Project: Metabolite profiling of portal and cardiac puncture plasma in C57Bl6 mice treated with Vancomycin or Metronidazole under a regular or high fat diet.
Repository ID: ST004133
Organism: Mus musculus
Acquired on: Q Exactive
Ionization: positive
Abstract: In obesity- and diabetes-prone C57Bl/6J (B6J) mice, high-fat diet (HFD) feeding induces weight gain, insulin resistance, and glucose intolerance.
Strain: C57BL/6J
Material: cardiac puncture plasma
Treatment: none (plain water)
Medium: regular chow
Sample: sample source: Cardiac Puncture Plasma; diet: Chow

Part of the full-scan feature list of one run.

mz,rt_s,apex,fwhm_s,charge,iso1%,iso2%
76.271,191,2.9e5,3,-,-,-
144.065,191,1.9e5,10,-,-,-
74.096,192,6.2e5,4,-,-,-
160.096,192,4.5e5,17,-,-,-
130.049,192,7.4e5,10,1,7,-
178.052,192,2.8e5,9,-,-,-
348.124,192,1.9e5,19,-,-,-
100.075,192,4.1e5,22,-,-,-
286.210,193,2.1e6,19,1,16,-
194.047,193,1.6e6,10,-,-,-
251.101,193,1.4e6,13,1,14,-
269.184,193,1.2e6,18,-,-,-
131.117,193,5.7e5,8,-,-,-
76.272,193,4.6e5,6,-,-,-
76.271,193,3.3e5,1,-,-,-
244.153,193,1.7e5,14,-,-,-
86.096,193,3.5e5,19,-,-,-
146.080,194,5.9e5,12,-,-,-
292.171,194,2.6e5,12,-,-,-
731.521,195,2.7e5,29,-,-,-
291.168,195,1.4e6,13,-,-,-
74.096,195,6.4e5,7,-,-,-
162.054,195,2.8e5,14,1,9,-
76.272,196,4.4e5,4,-,-,-
708.445,196,2.2e5,21,1,42,11
223.153,196,4.9e5,20,-,-,-
331.268,196,2.2e5,18,1,17,-
74.351,199,2.8e5,3,-,-,-
74.350,199,1.9e5,3,-,-,-
697.205,200,4.0e5,12,-,-,-
74.351,200,3.1e5,1,-,-,-
687.166,200,3.9e5,12,1,46,-
79.021,201,2.7e5,2,-,-,-
144.981,201,9.6e5,1,-,-,-
146.979,201,5.2e5,1,-,-,-
74.351,202,3.7e5,3,-,-,-
665.164,202,2.3e5,6,-,-,-
74.350,202,2.1e5,1,-,-,-
619.158,202,1.8e5,9,1,44,-
654.126,202,3.0e5,7,-,-,-
615.180,202,2.6e5,9,-,-,-
668.143,202,1.7e6,11,1,33,-
632.166,202,2.2e6,11,1,44,12
652.148,202,1.6e6,9,1,36,25
631.157,202,4.4e5,11,-,-,-
74.351,202,3.9e5,2,-,-,-
611.245,202,2.4e5,7,1,53,-
648.161,202,1.7e5,8,-,-,-
667.179,203,6.0e5,9,1,38,-
774.213,203,4.6e5,8,-,-,-
657.198,203,3.1e5,8,1,48,-
685.168,203,1.1e6,11,1,41,-
614.176,203,7.0e5,8,-,-,-
670.141,203,5.0e5,11,1,30,-
684.138,203,4.4e5,7,-,-,-
700.132,203,3.9e5,7,1,42,32
674.129,203,2.2e5,12,1,45,-
682.120,203,1.6e5,15,-,-,-
199.143,203,7.1e5,16,1,11,-
79.021,203,3.3e5,3,-,-,-
651.139,203,2.9e5,15,-,-,-
775.217,204,2.2e5,8,-,-,-
698.208,205,1.7e5,13,-,-,-
667.135,206,1.6e6,13,-,-,-
669.130,206,3.8e5,10,-,-,-
165.111,206,3.3e5,18,-,-,-
74.060,206,2.4e5,14,-,-,-
666.126,206,4.3e5,13,-,-,-
114.091,207,4.0e5,19,1,6,-
74.096,207,5.2e5,8,-,-,-
299.977,208,1.7e5,16,-,-,-
264.132,209,1.6e5,25,-,-,-
703.134,209,2.6e5,8,-,-,-
650.131,210,2.2e5,7,-,-,-
705.132,210,1.7e5,7,-,-,-
131.056,211,2.0e5,2,-,-,-
208.063,211,4.5e5,10,-,-,-
114.054,211,3.7e5,12,-,-,-
132.065,212,2.8e5,12,-,-,-
239.138,212,2.2e5,12,-,-,-
157.071,212,1.9e5,17,-,-,-
231.071,213,1.6e6,15,-,-,-
188.066,213,9.7e5,16,1,8,-
156.039,213,2.8e5,16,1,8,-
199.045,213,2.8e5,16,-,-,-
131.056,213,2.6e5,10,-,-,-
116.045,214,2.3e6,13,-,-,-
211.188,214,1.0e6,15,-,-,-
181.032,217,4.9e5,12,-,-,-
121.067,217,1.9e5,12,-,-,-
123.050,219,1.9e5,2,-,-,-
281.194,219,1.7e5,20,-,-,-
242.030,219,3.1e5,13,-,-,-
436.157,219,3.8e5,18,-,-,-
338.176,219,3.5e5,12,-,-,-
137.045,219,2.0e5,19,-,-,-
337.180,219,1.7e5,12,-,-,-
410.177,220,1.9e5,12,-,-,-
115.050,220,6.6e5,18,-,-,-
369.349,220,2.6e5,2,-,-,-
144.981,221,4.0e5,1,-,-,-
86.096,221,2.6e5,6,-,-,-
146.979,221,2.0e5,1,-,-,-
514.151,221,2.1e5,12,-,-,-
123.050,221,3.8e5,4,-,-,-
251.076,221,2.7e5,17,-,-,-
123.051,222,3.0e5,3,-,-,-
409.181,222,1.8e5,12,-,-,-
123.048,222,1.6e5,3,-,-,-
134.026,222,9.3e5,13,1,6,-
224.039,222,5.5e5,12,-,-,-
162.021,222,4.8e5,12,-,-,-
275.104,222,2.0e5,18,-,-,-
513.155,222,1.6e5,13,-,-,-
222.024,222,4.8e5,12,-,-,-
247.091,223,1.0e6,19,-,-,-
226.142,223,8.0e5,15,1,14,-
316.137,223,3.1e5,17,1,17,-
412.125,223,2.0e5,11,-,-,-
309.149,223,8.3e5,13,-,-,-
413.122,223,7.3e5,13,-,-,-
529.357,223,1.6e5,13,1,27,-
310.145,223,1.5e6,12,1,12,-
414.118,223,8.9e5,13,-,-,-
308.129,223,6.2e5,12,-,-,-
192.090,223,5.6e5,9,-,-,-
307.133,223,3.4e5,12,-,-,-
256.029,223,3.3e5,13,-,-,-
292.122,223,2.5e5,11,-,-,-
177.040,223,1.9e5,11,-,-,-
193.087,224,2.1e6,9,1,7,-
129.065,224,1.4e6,14,1,7,-
208.097,224,4.5e5,11,-,-,-
175.076,224,1.8e5,8,-,-,-
147.076,224,1.5e6,14,-,-,-
293.119,224,4.1e5,13,-,-,-
216.122,224,2.6e5,17,-,-,-
144.981,224,3.6e5,1,-,-,-
124.052,224,3.8e5,11,-,-,-
209.117,225,8.0e5,9,-,-,-
315.087,225,2.4e5,7,1,27,-
130.049,225,1.3e6,15,-,-,-
74.096,225,6.8e5,18,-,-,-
123.050,225,4.2e5,5,-,-,-
238.143,226,2.8e5,11,-,-,-
313.089,226,1.6e6,10,-,-,-
185.127,226,4.1e5,11,1,12,-
341.121,226,2.5e5,10,-,-,-
157.066,226,2.1e5,9,-,-,-
199.107,226,1.7e5,13,-,-,-
342.116,227,3.6e5,9,1,12,-
312.093,227,2.2e5,10,-,-,-
218.101,227,2.1e5,14,-,-,-
209.137,228,6.2e5,16,-,-,-
123.051,228,2.9e5,2,-,-,-
248.111,228,1.8e5,14,-,-,-
170.080,228,1.7e5,12,-,-,-
162.075,229,2.3e5,14,-,-,-
190.070,230,3.7e5,12,-,-,-
302.121,230,4.9e5,15,1,15,-
250.986,230,3.4e5,38,-,-,-
241.091,230,1.7e5,13,-,-,-
153.040,230,1.2e6,14,1,6,-
230.101,230,4.5e5,11,1,12,-
168.122,231,6.1e5,18,-,-,-
172.059,231,2.4e5,12,-,-,-
132.065,231,2.5e5,11,-,-,-
90.054,231,1.6e5,12,-,-,-
152.099,233,2.0e5,17,-,-,-
184.985,236,2.3e5,54,-,-,-
86.060,236,2.2e5,9,-,-,-
498.285,238,3.1e5,13,-,-,-
480.275,240,2.9e5,13,-,-,-
139.049,240,2.4e6,10,-,-,-
146.059,240,2.9e5,8,1,10,-
267.178,242,4.3e5,13,1,14,-
284.204,242,1.8e5,14,-,-,-
462.194,242,3.0e5,8,1,27,-
251.126,242,2.1e5,5,-,-,-
121.039,243,9.9e5,10,1,7,-
316.084,244,4.9e5,6,-,-,-
201.061,244,3.3e5,11,-,-,-
202.106,244,2.2e5,9,-,-,-
134.059,244,1.7e5,5,-,-,-
74.096,244,8.2e5,17,-,-,-
136.061,244,2.4e5,12,-,-,-
163.059,244,2.3e5,4,-,-,-
212.112,244,8.2e5,4,-,-,-
194.047,244,5.1e5,8,-,-,-
145.049,244,4.0e5,4,-,-,-
180.086,244,3.3e5,4,-,-,-
169.085,244,1.6e5,8,-,-,-
153.090,245,3.3e5,6,1,12,-
127.038,245,1.8e5,5,-,-,-
171.101,245,5.4e5,6,1,12,-
190.106,245,2.9e5,11,-,-,-
235.070,245,2.1e5,16,-,-,-
107.052,245,1.8e5,12,-,-,-
219.075,245,1.5e6,49,-,-,-
146.055,245,4.6e5,9,-,-,-
104.045,245,3.2e5,13,-,-,-
228.194,245,2.2e5,15,-,-,-
183.075,245,1.9e5,6,-,-,-
116.070,245,7.7e5,7,-,-,-
188.073,245,5.0e5,18,-,-,-
147.050,245,2.4e5,17,-,-,-
195.112,246,2.0e5,9,-,-,-
130.049,246,7.2e5,14,-,-,-
116.053,246,2.3e6,2,1,2,-
679.121,246,2.2e5,6,1,44,35
189.061,247,4.9e5,14,-,-,-
221.091,247,4.5e5,13,-,-,-
214.179,247,4.2e5,8,1,16,-
203.076,247,2.6e5,8,-,-,-
327.137,247,2.1e5,6,-,-,-
667.135,247,2.0e5,9,1,63,-
248.163,247,1.9e5,7,-,-,-
220.078,247,1.9e5,20,-,-,-
671.174,247,1.7e5,8,-,-,-
133.055,247,6.3e5,3,-,-,-
616.171,247,6.0e5,9,-,-,-
669.175,247,5.5e5,8,-,-,-
231.071,247,2.8e5,9,-,-,-
133.053,247,2.3e5,6,-,-,-
697.205,247,1.8e5,8,1,65,41
382.168,247,1.7e5,4,-,-,-
748.222,247,1.6e5,2,1,40,-
73.039,247,3.7e5,8,-,-,-
264.132,247,1.9e5,8,-,-,-
116.053,248,2.1e6,2,-,-,-
483.791,248,2.7e5,8,-,-,-
481.793,248,2.6e5,7,-,-,-
342.246,248,2.0e5,11,-,-,-
155.042,248,1.0e6,7,-,-,-
116.046,248,3.0e5,4,-,-,-
128.045,248,2.5e5,8,-,-,-
670.178,248,2.1e5,8,-,-,-
178.118,248,9.0e5,6,1,9,-
147.075,248,5.8e5,9,-,-,-
484.785,249,8.9e5,7,-,-,-
265.112,249,4.0e5,5,-,-,-
232.189,249,2.8e5,7,-,-,-
617.174,249,2.5e5,9,1,23,-
482.787,249,2.6e6,8,-,-,-
279.132,249,5.4e5,8,-,-,-
117.054,249,2.3e5,8,-,-,-
360.066,249,1.7e5,6,-,-,-
115.045,249,4.0e5,5,-,-,-
478.792,250,9.2e5,8,-,-,-
116.046,250,3.9e5,5,-,-,-
295.126,250,3.8e5,9,-,-,-
498.761,250,2.6e5,7,-,-,-
274.126,250,2.5e5,10,1,13,-
476.838,250,1.0e6,12,-,-,-
510.202,250,2.7e5,3,1,29,-
496.764,250,2.0e5,8,-,-,-
265.080,250,2.0e5,10,-,-,-
115.054,250,4.1e5,8,-,-,-
115.053,250,3.8e5,7,-,-,-
72.044,250,2.6e5,8,-,-,-
94.065,250,2.0e5,61,-,-,-
74.096,250,1.1e6,3,-,-,-
134.057,250,6.6e5,8,-,-,-
115.046,251,3.2e5,6,-,-,-
194.065,251,1.2e6,12,1,8,-
470.348,251,1.8e5,7,-,-,-
86.096,251,1.8e5,6,-,-,-
441.327,251,1.7e5,8,-,-,-
133.055,251,5.1e5,1,-,-,-
162.054,251,2.8e5,12,-,-,-
507.861,251,2.0e5,6,-,-,-
267.057,251,1.8e6,9,1,11,-
74.096,252,1.2e6,2,-,-,-
204.085,252,6.9e5,15,1,10,-
144.065,252,3.7e5,13,-,-,-
501.867,252,1.9e5,6,-,-,-
158.080,252,9.1e5,8,-,-,-
503.865,252,5.4e5,11,-,-,-
505.863,252,5.3e5,12,-,-,-
146.055,252,4.1e5,3,-,-,-
474.840,252,3.7e5,11,-,-,-
480.833,252,3.6e5,11,-,-,-
234.132,252,1.7e5,10,-,-,-
134.064,252,2.6e6,1,-,-,-
287.108,252,1.0e6,7,1,11,-
85.039,253,2.4e5,12,-,-,-
495.060,253,2.2e5,17,-,-,-
282.153,253,7.9e5,9,1,12,-
176.091,253,3.0e5,7,-,-,-
713.060,253,1.9e6,35,-,-,-
130.158,253,1.1e6,10,-,-,-
709.066,253,7.7e5,49,-,-,-
501.051,253,5.7e5,32,-,-,-
442.057,253,3.9e5,32,-,-,-
719.052,253,3.7e5,33,-,-,-
115.046,253,1.8e5,1,-,-,-
159.028,254,2.1e6,9,-,-,-
177.038,254,9.7e5,9,-,-,-
497.057,254,5.4e5,41,-,-,-
310.184,254,5.1e5,8,1,18,-
218.065,254,4.5e5,9,-,-,-
184.059,254,3.4e5,17,-,-,-
247.116,254,3.1e5,8,-,-,-
283.173,254,2.9e5,58,-,-,-
450.045,254,2.8e5,33,-,-,-
202.070,254,2.5e5,15,-,-,-
200.054,254,2.1e5,9,-,-,-
298.095,254,1.7e5,7,-,-,-
170.080,254,1.6e5,9,-,-,-
448.048,254,7.0e5,36,-,-,-
196.125,254,6.4e5,11,-,-,-
113.023,254,2.6e5,9,-,-,-
164.037,254,2.5e5,9,-,-,-
395.045,254,2.2e5,45,-,-,-
446.051,255,1.1e6,48,-,-,-
198.075,255,4.2e5,10,1,11,-
287.042,255,4.0e5,30,-,-,-
133.085,255,3.1e5,12,-,-,-
95.012,255,3.1e5,8,-,-,-
89.059,255,2.2e5,17,-,-,-
715.058,255,1.4e6,34,-,-,-
179.044,255,5.0e5,8,-,-,-
503.048,255,2.7e5,32,-,-,-
217.088,255,2.0e5,11,-,-,-
123.007,255,2.0e5,7,-,-,-
217.103,255,6.6e5,8,1,11,-
212.148,255,4.1e5,12,1,12,-
248.093,255,3.1e5,8,-,-,-
397.924,255,2.0e5,8,-,-,-
711.063,255,1.4e6,53,-,-,-
717.055,255,8.0e5,34,1,9,-
209.054,256,1.8e6,9,1,10,-
216.085,256,1.8e6,12,-,-,-
444.054,256,9.9e5,33,-,-,-
246.078,256,7.8e5,9,1,14,-
155.044,256,7.4e5,8,-,-,-
499.054,256,7.0e5,43,1,6,-
154.060,256,5.1e5,11,-,-,-
393.048,256,4.0e5,33,-,-,-
369.349,256,3.2e5,2,1,36,-
286.101,256,2.6e5,11,-,-,-
264.088,256,2.3e5,8,-,-,-
707.069,256,2.2e5,33,-,-,-
126.054,256,1.9e5,17,-,-,-
374.090,256,1.7e5,7,-,-,-
159.050,256,1.7e5,3,-,-,-
391.051,256,4.2e5,33,-,-,-
338.047,257,1.8e6,32,-,-,-
283.048,257,3.8e5,30,-,-,-
186.075,258,7.5e5,10,-,-,-
285.045,258,6.0e5,31,-,-,-
168.065,258,2.7e5,11,-,-,-
138.054,259,1.0e6,9,-,-,-
154.068,259,3.6e5,7,-,-,-
554.053,259,2.3e5,6,-,-,-
286.074,259,1.1e6,8,-,-,-
181.037,259,1.9e5,28,-,-,-
173.066,260,1.5e6,2,-,-,-
389.053,261,2.0e5,32,-,-,-
340.045,261,1.3e6,32,-,-,-
127.111,261,9.9e5,3,1,9,-
336.050,261,8.7e5,32,-,-,-
342.042,261,5.7e5,33,-,-,-
158.044,261,5.4e5,10,-,-,-
179.040,261,5.4e5,30,-,-,-
177.042,261,5.6e5,32,-,-,-
210.061,261,5.0e5,8,-,-,-
714.058,261,2.1e5,30,-,-,-
553.056,261,1.7e5,23,-,-,-
118.086,262,3.5e5,6,-,-,-
552.057,262,2.0e5,29,-,-,-
463.340,262,1.6e5,10,1,26,-
153.040,263,2.2e6,10,1,6,-
127.111,263,1.1e6,4,-,-,-
263.101,264,1.7e5,12,-,-,-
285.081,265,1.4e6,10,1,10,-
130.060,265,1.3e6,7,-,-,-
302.069,265,6.5e5,10,1,8,-
253.163,265,3.5e5,7,-,-,-
130.049,265,4.5e5,4,-,-,-
301.072,265,1.7e5,8,-,-,-
113.034,265,2.7e5,7,-,-,-
328.230,266,2.2e5,8,-,-,-
712.061,266,1.9e5,29,-,-,-
121.071,267,1.5e6,2,-,-,-
93.036,268,1.8e6,6,1,4,4
274.120,268,4.3e5,7,1,12,-
102.066,269,1.3e6,7,1,3,-
474.203,269,2.9e5,4,1,32,-
214.154,269,2.5e5,4,1,13,-
280.091,269,2.2e5,4,-,-,-
208.132,270,2.4e5,5,-,-,-
376.121,270,1.9e5,9,1,15,-
83.060,270,4.6e5,11,-,-,-
301.072,271,2.0e5,11,-,-,-
302.068,271,7.6e5,12,-,-,-
550.625,271,2.1e5,4,1,44,-
140.053,272,3.9e5,6,1,13,-
188.091,273,1.8e5,11,-,-,-
79.021,274,4.2e5,72,-,-,-
